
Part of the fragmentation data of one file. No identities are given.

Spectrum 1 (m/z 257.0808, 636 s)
• 91.0543 → 100
